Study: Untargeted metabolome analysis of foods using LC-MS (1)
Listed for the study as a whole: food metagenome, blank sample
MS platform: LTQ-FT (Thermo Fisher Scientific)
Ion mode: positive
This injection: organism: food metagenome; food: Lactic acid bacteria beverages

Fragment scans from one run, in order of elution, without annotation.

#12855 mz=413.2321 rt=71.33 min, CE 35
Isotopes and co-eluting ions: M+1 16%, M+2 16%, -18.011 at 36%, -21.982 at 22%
[
251.2144 0.12
253.9968 0.18
255.1911 0.13
269.2340 0.09
271.1212 0.08
283.1134 0.21
285.0434 0.11
297.2358 0.17
299.3427 0.10
311.1926 0.12
313.3218 0.20
325.3055 0.34
327.0611 0.13
367.2899 0.20
377.2219 0.11
394.7013 0.28
395.3875 1.00
402.1466 0.10
]

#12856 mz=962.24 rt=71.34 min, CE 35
[
809.6152 0.41
872.2388 0.12
875.0332 0.22
925.6349 0.11
943.1758 1.00
]

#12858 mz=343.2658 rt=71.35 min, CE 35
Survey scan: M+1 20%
[
307.2418 0.06
325.2748 1.00
]

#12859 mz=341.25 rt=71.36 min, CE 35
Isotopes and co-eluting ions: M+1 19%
[
135.0886 0.04
247.2234 0.05
305.2224 0.06
323.2487 1.00
]

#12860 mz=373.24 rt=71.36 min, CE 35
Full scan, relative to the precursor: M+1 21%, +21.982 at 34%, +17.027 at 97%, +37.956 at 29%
[
139.0786 0.05
169.1247 0.07
181.0388 0.05
183.2034 0.08
198.9976 0.04
200.0238 0.05
253.2097 0.07
271.2472 0.10
279.2354 0.23
282.2100 0.06
285.0488 0.08
311.1562 0.10
324.3339 0.07
327.0203 0.05
331.0803 0.09
337.3429 0.24
355.2813 1.00
356.4117 0.08
]

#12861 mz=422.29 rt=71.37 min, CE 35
[
135.0764 0.16
140.9457 0.18
229.1012 0.14
259.1212 0.15
265.2985 0.27
266.9760 0.29
269.2893 0.28
278.8874 0.17
283.1518 0.15
297.3669 0.23
311.2458 0.20
337.3050 1.00
355.2164 0.34
373.1194 0.28
386.7004 0.46
391.2216 0.25
404.1754 0.34
405.2414 0.37
]

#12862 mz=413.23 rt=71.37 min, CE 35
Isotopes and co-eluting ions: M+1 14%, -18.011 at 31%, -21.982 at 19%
[
227.1695 0.13
254.0764 0.05
255.2229 0.12
265.1697 0.12
271.1161 0.10
276.2678 0.06
283.2409 0.07
284.9974 0.09
291.2555 0.07
299.1632 0.11
311.2620 0.07
319.1365 0.09
325.2550 0.11
341.1596 0.13
367.2650 0.14
377.3001 0.12
385.3768 0.06
395.2385 1.00
]

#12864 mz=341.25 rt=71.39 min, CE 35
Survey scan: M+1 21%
[
323.2988 1.00
]

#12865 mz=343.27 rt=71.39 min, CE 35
[
325.3534 1.00
]

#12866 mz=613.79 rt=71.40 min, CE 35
[
225.0733 0.37
323.1992 0.34
424.4278 0.57
427.1337 0.30
433.3922 0.30
443.7922 1.00
468.6915 0.28
543.6884 0.40
555.1378 0.35
555.8383 0.27
560.0123 0.32
564.4106 0.27
566.9664 0.64
572.8316 0.57
577.3080 0.25
589.8701 0.75
595.2971 0.88
596.3870 0.29
]

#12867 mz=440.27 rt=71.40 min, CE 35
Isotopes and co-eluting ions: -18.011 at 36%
[
134.9401 0.31
173.2028 0.09
190.9554 0.40
193.1778 0.10
203.0593 0.09
227.1645 0.17
243.9768 0.11
261.1750 0.08
362.4360 0.27
373.4145 0.17
377.3210 0.31
386.9189 0.30
396.2630 0.16
405.0935 0.09
409.9449 0.28
422.2962 1.00
423.2382 0.22
425.1727 0.12
]

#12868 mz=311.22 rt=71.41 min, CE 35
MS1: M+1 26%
[
265.0634 0.04
275.1667 0.12
293.2838 1.00
]

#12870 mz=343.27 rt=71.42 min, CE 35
[
307.2601 0.06
325.2241 1.00
]

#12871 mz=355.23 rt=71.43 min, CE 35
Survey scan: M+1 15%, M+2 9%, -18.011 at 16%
[
261.3204 0.05
295.2034 0.05
313.8217 0.28
337.3141 1.00
]

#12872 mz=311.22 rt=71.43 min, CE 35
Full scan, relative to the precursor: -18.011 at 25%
[
250.7413 0.04
275.2548 0.17
293.2380 1.00
]

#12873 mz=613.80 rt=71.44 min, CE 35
[
239.3011 0.36
423.2902 0.90
565.7443 0.59
595.8236 1.00
]

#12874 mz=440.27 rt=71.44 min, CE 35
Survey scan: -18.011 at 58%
[
141.1309 0.08
171.1465 0.08
191.1420 0.11
201.1017 0.06
299.3177 0.09
352.2982 0.24
353.1770 0.10
355.0804 0.07
375.2441 0.08
377.0627 0.08
379.9957 0.06
387.2661 0.08
395.8900 0.16
397.1471 0.15
409.0103 0.07
422.3930 1.00
423.3055 0.06
424.4358 0.27
]

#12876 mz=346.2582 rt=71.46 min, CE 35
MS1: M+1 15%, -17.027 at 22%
[
113.0509 0.07
169.1167 0.26
179.1338 0.08
205.0594 0.09
221.1828 0.08
223.1033 0.11
227.0228 0.10
255.2352 0.09
275.2631 0.65
293.2092 0.43
297.1536 0.23
314.1703 0.07
314.9435 0.25
327.0216 0.11
328.2411 1.00
329.2444 0.30
336.7908 0.21
341.0866 0.10
]

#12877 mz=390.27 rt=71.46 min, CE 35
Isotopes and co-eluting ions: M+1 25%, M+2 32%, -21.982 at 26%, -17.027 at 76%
[
225.0233 0.06
309.0369 0.05
331.2075 0.05
341.3292 1.00
349.2856 0.10
355.2627 0.66
359.1749 0.15
372.4047 0.31
373.2578 0.39
]

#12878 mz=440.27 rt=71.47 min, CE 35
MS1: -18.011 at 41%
[
160.9421 0.10
195.1580 0.20
195.8255 0.14
230.9417 0.13
249.2420 0.15
259.1366 0.16
268.2210 0.06
294.9318 0.12
322.9365 0.10
324.3735 0.08
363.4425 0.11
373.0168 0.05
386.8952 0.05
404.3248 0.10
404.9363 0.23
412.2286 0.14
422.0141 1.00
423.3838 0.19
]

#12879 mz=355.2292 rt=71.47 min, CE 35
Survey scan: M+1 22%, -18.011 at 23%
[
261.1906 0.04
313.9016 0.21
337.2236 1.00
]

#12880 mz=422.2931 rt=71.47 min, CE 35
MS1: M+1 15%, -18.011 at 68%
[
166.9904 0.09
175.2034 0.10
211.0771 0.21
254.9435 0.11
257.0910 0.30
263.2816 0.15
268.9871 0.10
271.1898 0.25
285.2427 0.13
297.2353 0.32
311.2339 0.56
337.2146 1.00
351.3795 0.17
355.0905 0.12
372.7454 0.09
387.2656 0.10
390.9845 0.12
404.2884 0.59
]

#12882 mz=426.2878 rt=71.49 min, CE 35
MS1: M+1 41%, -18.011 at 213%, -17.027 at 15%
[
159.0790 0.11
189.2166 0.25
217.0105 0.11
237.0783 0.15
249.2674 0.11
305.2191 0.14
311.0836 0.26
327.9926 0.21
349.3978 0.05
375.2448 0.08
376.8878 0.10
380.1457 0.08
390.8356 0.49
396.2190 0.12
408.1670 1.00
409.1266 0.06
416.7699 0.25
417.3866 0.37
]

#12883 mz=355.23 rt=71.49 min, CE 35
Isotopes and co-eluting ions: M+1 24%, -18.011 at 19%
[
313.8088 0.26
337.3046 1.00
]

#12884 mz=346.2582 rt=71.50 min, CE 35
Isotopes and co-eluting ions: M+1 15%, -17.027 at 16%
[
172.8737 0.08
196.0260 0.09
207.0763 0.11
208.9886 0.14
220.8224 0.11
227.2164 0.11
235.2006 0.22
252.9249 0.13
255.3208 0.23
257.1813 0.32
275.0453 0.38
279.2804 0.14
293.2739 0.69
310.6865 0.26
311.2974 0.21
315.1688 0.13
328.2003 1.00
329.1128 0.52
]

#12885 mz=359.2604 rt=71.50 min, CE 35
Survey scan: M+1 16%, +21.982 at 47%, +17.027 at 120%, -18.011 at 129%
[
251.2434 0.20
323.2298 0.07
341.2116 1.00
]

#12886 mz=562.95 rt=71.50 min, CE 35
[
196.8298 0.19
250.7208 0.29
268.3228 0.22
285.2192 0.28
393.1246 0.29
404.2687 0.22
427.4630 0.24
439.1329 0.48
451.8287 0.21
461.6974 0.32
495.3974 0.32
513.1169 0.59
514.1419 0.22
524.9731 0.29
526.7452 0.40
528.5652 0.24
544.4741 1.00
545.2441 0.68
]

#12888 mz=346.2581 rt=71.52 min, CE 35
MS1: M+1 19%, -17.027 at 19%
[
165.1509 0.05
197.0590 0.09
206.0877 0.13
209.0640 0.08
227.2415 0.09
235.1539 0.11
241.0287 0.09
254.9889 0.05
268.8425 0.08
275.3284 0.64
293.1298 0.10
297.2362 0.24
300.1753 0.06
310.3865 0.21
315.0056 0.12
326.8429 0.08
328.1562 1.00
329.0827 0.32
]

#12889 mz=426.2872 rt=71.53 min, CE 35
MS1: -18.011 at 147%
[
161.1647 0.29
181.0728 0.06
186.9471 0.35
223.2022 0.18
299.0444 0.20
310.1530 0.15
335.2867 0.14
341.0892 0.60
351.1663 0.10
376.4125 0.19
380.2780 0.21
390.2141 0.19
391.2396 0.29
395.0613 0.08
397.3894 0.56
408.1731 1.00
409.0189 0.16
]

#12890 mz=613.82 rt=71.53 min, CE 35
[
288.9951 0.13
439.3008 0.07
493.2430 0.18
525.7831 0.12
567.9960 0.09
581.6507 0.08
595.6577 1.00
596.4074 0.09
]

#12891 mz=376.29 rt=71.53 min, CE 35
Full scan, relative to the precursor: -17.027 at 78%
[
111.0232 0.11
113.1032 0.12
126.9586 0.11
150.8952 0.07
241.2974 0.21
248.9304 0.26
251.2757 0.08
253.1441 0.19
258.9205 0.13
269.1294 0.17
275.2271 0.07
293.3338 0.14
305.3595 0.08
335.0536 0.09
341.1883 1.00
347.0771 0.12
359.2121 0.82
360.4362 0.09
]

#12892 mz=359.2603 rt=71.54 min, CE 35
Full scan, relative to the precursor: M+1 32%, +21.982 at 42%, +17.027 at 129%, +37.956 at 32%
[
247.0547 0.04
251.2011 0.12
271.3327 0.06
341.2934 1.00
]

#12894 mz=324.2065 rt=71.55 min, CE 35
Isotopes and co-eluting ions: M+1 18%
[
268.2319 1.00
]

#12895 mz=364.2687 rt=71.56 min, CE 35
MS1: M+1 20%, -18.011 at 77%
[
173.0070 0.11
185.1689 0.08
203.0336 0.07
214.8320 0.11
225.1408 0.09
233.2109 0.07
275.2793 0.12
277.0843 0.09
284.8655 0.08
295.3622 0.10
305.2444 0.51
315.1402 0.16
318.1887 0.11
320.9158 0.11
328.7398 0.15
333.7277 0.07
346.1825 0.78
347.1811 1.00
]

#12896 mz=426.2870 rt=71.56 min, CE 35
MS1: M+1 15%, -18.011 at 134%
[
177.1003 0.23
181.0099 0.37
313.3559 0.23
326.1995 0.13
359.3598 0.20
376.9782 0.14
408.3934 1.00
409.1310 0.93
]

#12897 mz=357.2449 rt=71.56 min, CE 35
[
251.2891 0.05
323.3302 0.06
341.3427 1.00
]

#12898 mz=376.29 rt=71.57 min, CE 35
[
129.0572 0.16
168.9357 0.18
178.9859 0.14
195.0590 0.27
225.2717 0.19
245.0788 0.20
285.0002 0.14
291.2479 0.21
313.1429 0.61
315.2525 0.14
327.2690 0.82
331.1824 0.14
340.1190 0.14
341.0173 0.37
345.0438 0.34
348.1984 0.35
358.2112 0.81
359.0847 1.00
]

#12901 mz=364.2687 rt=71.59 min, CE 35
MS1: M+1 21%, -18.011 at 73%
[
109.0464 0.07
123.0108 0.09
133.1399 0.11
137.1429 0.10
149.0562 0.11
164.9346 0.16
167.1257 0.10
203.1381 0.21
219.2109 0.09
223.1497 0.10
241.2057 0.08
275.1054 0.09
277.2137 0.11
287.6911 0.08
305.1642 0.47
315.2764 0.16
346.0458 0.72
347.2663 1.00
]

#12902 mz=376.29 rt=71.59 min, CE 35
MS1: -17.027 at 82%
[
126.9359 0.28
161.1950 0.20
211.1343 0.29
213.2455 0.20
229.0294 0.56
279.2847 0.19
291.3094 0.61
298.8261 0.25
318.2103 0.17
324.1416 0.46
327.1792 0.42
334.3003 0.44
335.2066 0.33
341.3644 1.00
345.3604 0.55
358.6939 0.73
359.4106 0.17
368.3182 0.40
]

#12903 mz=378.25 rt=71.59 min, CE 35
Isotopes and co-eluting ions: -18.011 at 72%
[
115.8899 0.14
126.9683 0.18
141.0251 0.17
147.0915 0.24
166.8596 0.32
183.1642 0.16
204.9735 0.16
210.9684 0.15
213.0250 0.25
216.9085 0.46
289.2343 0.19
300.9040 0.42
312.3297 0.30
315.2072 0.16
318.7815 0.53
329.0461 0.33
343.0157 1.00
361.2475 0.59
]

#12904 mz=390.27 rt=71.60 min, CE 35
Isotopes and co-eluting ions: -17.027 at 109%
[
219.1200 0.05
237.0275 0.05
289.2633 0.05
327.1616 0.05
341.2533 1.00
355.2998 0.19
359.0316 0.13
363.2059 0.04
372.8729 0.32
]

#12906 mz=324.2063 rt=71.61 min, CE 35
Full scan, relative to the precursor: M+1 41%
[
212.0871 0.04
268.1522 1.00
]

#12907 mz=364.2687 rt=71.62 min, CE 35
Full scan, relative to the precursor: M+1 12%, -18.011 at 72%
[
113.0442 0.09
116.9077 0.06
181.1442 0.08
185.0711 0.09
189.1240 0.06
202.8838 0.13
204.0289 0.08
227.1208 0.07
239.1887 0.07
275.0439 0.11
276.1604 0.08
277.2498 0.17
305.3065 0.31
323.0696 0.10
328.2710 0.17
329.0948 0.09
346.1781 1.00
347.2771 0.49
]

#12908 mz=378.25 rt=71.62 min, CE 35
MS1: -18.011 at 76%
[
125.0111 0.13
134.9163 0.10
145.1017 0.11
151.0841 0.12
155.1381 0.11
221.1866 0.10
273.1794 0.19
275.2672 0.11
288.2538 0.15
289.0910 0.08
319.1785 0.11
329.1441 0.13
336.7805 0.12
342.3152 0.09
343.1895 0.26
360.2517 1.00
361.1804 0.51
375.8061 0.17
]

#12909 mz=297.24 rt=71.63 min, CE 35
[
136.9021 0.06
243.1057 0.11
253.0181 0.05
261.1362 0.06
279.1303 1.00
]

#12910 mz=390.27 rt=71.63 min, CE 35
[
157.1187 0.04
341.3309 1.00
355.1342 0.31
359.0901 0.22
372.3042 0.04
373.0770 0.23
]

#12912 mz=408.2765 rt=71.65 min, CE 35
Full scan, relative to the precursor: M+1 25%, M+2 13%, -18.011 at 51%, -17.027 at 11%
[
138.9790 0.11
177.1602 0.08
255.2920 0.05
265.2722 0.15
295.3581 0.06
329.7421 0.08
337.4089 0.05
341.3391 0.11
355.1920 0.10
359.2974 0.11
390.3988 1.00
391.2320 0.08
]

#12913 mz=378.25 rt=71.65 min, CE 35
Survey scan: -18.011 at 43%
[
124.8686 0.10
133.1488 0.08
143.0939 0.07
145.1927 0.10
146.9807 0.10
155.1226 0.11
165.0468 0.16
191.1187 0.06
203.0185 0.09
250.7379 0.08
289.0612 0.16
308.9554 0.09
328.9373 0.12
343.1606 0.12
347.2787 0.07
360.3174 1.00
361.1976 0.37
365.0226 0.15
]

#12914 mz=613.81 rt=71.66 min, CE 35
[
309.1516 0.32
358.2183 0.28
397.0811 0.23
443.7269 1.00
513.6150 0.20
523.2178 0.19
523.8464 0.83
538.0949 0.23
547.5323 0.22
596.2687 0.42
597.0045 0.48
597.6668 0.20
]

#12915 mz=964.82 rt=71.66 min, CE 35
[
293.6542 0.93
890.2524 0.33
920.8087 1.00
]

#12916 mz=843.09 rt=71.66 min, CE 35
[
589.3698 0.29
690.7075 1.00
713.7386 0.67
787.4476 1.00
795.3339 0.29
806.6346 0.95
824.8220 0.69
]

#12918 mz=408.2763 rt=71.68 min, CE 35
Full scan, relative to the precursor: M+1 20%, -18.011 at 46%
[
147.0511 0.12
188.9373 0.09
201.0217 0.09
228.9821 0.16
270.2444 0.08
276.0010 0.17
289.2018 0.14
293.3287 0.20
297.3162 0.20
323.2878 0.14
337.4149 0.21
341.2639 0.38
359.3824 0.34
361.9721 0.08
372.8117 0.66
377.0663 0.13
390.3065 1.00
391.1699 0.16
]

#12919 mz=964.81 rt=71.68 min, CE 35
[
542.1729 0.49
698.0579 0.20
875.9783 0.33
896.6168 0.19
906.4393 0.61
909.3597 1.00
910.3038 0.49
917.7820 0.53
935.1962 0.80
947.3007 0.13
]

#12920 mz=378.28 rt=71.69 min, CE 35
[
114.8830 0.12
118.9805 0.13
123.0250 0.10
153.0683 0.08
187.1261 0.16
197.0300 0.09
249.0811 0.12
251.3063 0.12
288.2077 0.26
288.8889 0.20
291.3347 0.21
297.8272 0.11
329.0728 0.15
342.2137 0.12
343.1268 0.70
346.8676 0.16
360.1718 1.00
361.1320 0.43
]

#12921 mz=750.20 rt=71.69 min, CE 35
[
329.3762 0.41
396.1469 0.15
463.2273 0.92
614.3403 0.48
671.6284 0.22
685.1356 1.00
694.3481 0.53
706.5038 0.61
712.3305 0.41
]

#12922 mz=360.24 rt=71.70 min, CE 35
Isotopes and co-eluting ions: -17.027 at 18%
[
165.1107 0.08
182.0854 0.11
183.1507 0.12
186.8239 0.11
223.0572 0.26
225.2501 0.09
233.0944 0.08
235.1903 0.13
251.2361 0.14
275.2626 0.17
289.3420 0.09
293.3444 0.27
311.2839 0.17
315.1149 0.17
324.7557 0.24
341.3450 0.46
342.3478 1.00
343.2368 0.37
]

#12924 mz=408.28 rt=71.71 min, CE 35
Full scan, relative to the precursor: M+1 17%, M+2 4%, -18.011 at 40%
[
200.9650 0.12
243.2066 0.26
283.0424 0.20
299.3235 0.42
311.2000 0.19
317.1507 0.22
319.2368 0.13
327.0179 0.72
334.2667 0.12
345.2378 0.26
349.1545 0.35
359.3835 1.00
367.2312 0.18
373.2061 0.48
376.8293 0.31
389.8347 0.68
391.2971 0.67
398.7773 0.37
]

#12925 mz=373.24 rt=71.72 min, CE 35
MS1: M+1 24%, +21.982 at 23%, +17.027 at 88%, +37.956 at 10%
[
198.9544 0.04
234.1632 0.04
259.1405 0.08
269.1191 0.06
281.2325 0.15
285.0545 0.05
291.1434 0.07
297.1027 0.08
309.3027 0.09
311.3300 0.08
313.2639 0.08
319.2332 0.06
327.0785 0.08
337.3062 0.21
355.1574 1.00
356.0614 0.13
363.7039 0.10
]

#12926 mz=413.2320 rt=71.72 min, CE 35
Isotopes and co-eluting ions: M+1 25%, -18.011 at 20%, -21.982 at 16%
[
240.1177 0.10
241.1130 0.07
255.1943 0.10
265.3146 0.05
269.2791 0.12
283.1475 0.10
285.0949 0.09
291.2975 0.10
299.1290 0.11
313.1267 0.10
325.3351 0.11
339.1580 0.06
341.1887 0.07
353.2676 0.10
355.1231 0.05
366.8364 0.04
377.2302 0.11
395.3144 1.00
]

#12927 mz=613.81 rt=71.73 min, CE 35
[
282.8809 0.16
319.0220 0.07
395.0007 0.11
414.2075 0.15
423.1677 0.09
428.1616 0.06
431.3668 0.13
432.9006 0.09
456.5360 0.25
467.2368 0.15
525.0116 0.09
541.9257 1.00
567.1129 0.29
575.9088 0.07
577.8924 0.16
595.4159 0.22
596.3965 0.19
612.1732 0.12
]

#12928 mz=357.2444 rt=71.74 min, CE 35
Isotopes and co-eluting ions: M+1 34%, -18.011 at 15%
[
321.3859 0.05
339.2094 1.00
]

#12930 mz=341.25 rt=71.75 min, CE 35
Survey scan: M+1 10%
[
247.2369 0.05
305.1511 0.04
323.3342 1.00
]

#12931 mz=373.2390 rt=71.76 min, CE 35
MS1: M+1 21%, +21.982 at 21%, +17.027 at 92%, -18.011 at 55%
[
113.0742 0.08
159.0772 0.09
211.1533 0.20
223.2599 0.07
271.3294 0.18
279.1740 0.15
281.0529 0.20
312.3848 0.14
313.1686 0.07
327.3971 0.13
329.2063 0.44
335.0606 0.33
337.0157 0.57
337.8954 0.20
339.1231 0.07
341.9735 0.07
355.2093 1.00
357.9638 0.09
]

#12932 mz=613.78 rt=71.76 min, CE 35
[
277.2216 0.50
371.9228 0.34
389.3072 0.84
443.2096 0.21
450.7739 0.21
455.3981 0.48
497.3141 0.39
512.8928 0.57
523.3550 0.34
527.4404 0.32
539.3931 0.83
545.3194 0.42
567.2173 0.72
574.2795 1.00
577.6877 0.32
581.5647 0.32
584.0903 0.26
595.5760 0.59
]

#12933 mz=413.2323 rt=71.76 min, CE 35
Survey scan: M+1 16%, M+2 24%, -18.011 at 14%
[
194.9240 0.09
213.1911 0.13
241.1251 0.12
255.2177 0.11
264.9455 0.10
268.0128 0.09
269.1131 0.14
271.1769 0.22
283.1107 0.23
285.2402 0.14
299.0426 0.12
313.0898 0.28
325.2325 0.47
327.3574 0.18
353.1743 0.14
367.1770 0.10
377.3011 0.11
395.2033 1.00
]

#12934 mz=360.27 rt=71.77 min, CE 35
[
175.1122 0.07
191.1675 0.13
223.2489 0.10
231.0351 0.08
239.0083 0.16
246.0266 0.06
251.2856 0.12
265.0983 0.10
270.2336 0.07
275.1868 0.17
289.2411 0.14
301.3229 0.06
311.1754 0.41
325.2590 0.18
329.1608 0.29
342.3472 1.00
343.2104 0.39
351.3984 0.13
]

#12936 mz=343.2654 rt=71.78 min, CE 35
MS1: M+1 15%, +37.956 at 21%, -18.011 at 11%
[
325.3237 1.00
]

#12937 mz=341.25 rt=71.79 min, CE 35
[
135.0123 0.05
323.2379 1.00
]

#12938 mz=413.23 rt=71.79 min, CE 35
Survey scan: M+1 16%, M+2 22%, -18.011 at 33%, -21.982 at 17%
[
226.8734 0.21
255.1467 0.21
269.2140 0.32
271.0016 0.17
283.0986 0.22
285.0295 0.18
291.3460 0.11
296.3351 0.19
297.2204 0.31
299.1657 0.13
311.3005 0.15
313.2815 0.16
319.2759 0.12
325.2098 0.13
341.3166 0.16
377.3241 0.26
391.2302 0.11
395.3107 1.00
]

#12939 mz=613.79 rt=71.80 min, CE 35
[
211.0489 0.11
317.2525 0.53
369.2237 0.39
401.2029 0.22
433.1851 0.86
457.9962 0.11
486.7726 0.25
504.1443 0.42
513.4151 0.22
547.3019 0.44
553.4614 0.52
565.7170 0.29
577.6219 0.20
595.7018 1.00
]

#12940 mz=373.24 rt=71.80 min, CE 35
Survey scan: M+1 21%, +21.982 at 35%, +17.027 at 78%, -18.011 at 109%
[
125.1398 0.11
185.1582 0.10
191.1139 0.10
196.9307 0.07
213.2269 0.13
245.2995 0.08
263.2664 0.12
271.0556 0.08
273.3315 0.07
279.2091 0.26
299.3733 0.15
309.3325 0.09
311.3867 0.10
332.3593 0.08
337.3482 0.26
355.1660 1.00
355.9713 0.07
358.1490 0.16
]

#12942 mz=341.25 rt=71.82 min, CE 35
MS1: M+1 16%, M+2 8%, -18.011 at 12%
[
323.3439 1.00
]

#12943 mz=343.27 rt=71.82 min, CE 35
[
307.2841 0.05
325.2761 1.00
]

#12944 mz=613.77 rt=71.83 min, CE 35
[
265.1081 0.28
395.0909 0.32
413.3093 0.29
420.9214 0.26
429.3748 0.24
469.1570 0.35
482.1791 0.42
484.4666 0.58
496.3420 0.29
509.8860 0.29
560.4106 0.46
568.4760 0.38
569.3173 0.24
571.7300 0.74
592.4413 1.00
593.8491 0.36
595.3672 0.62
598.3826 0.24
]
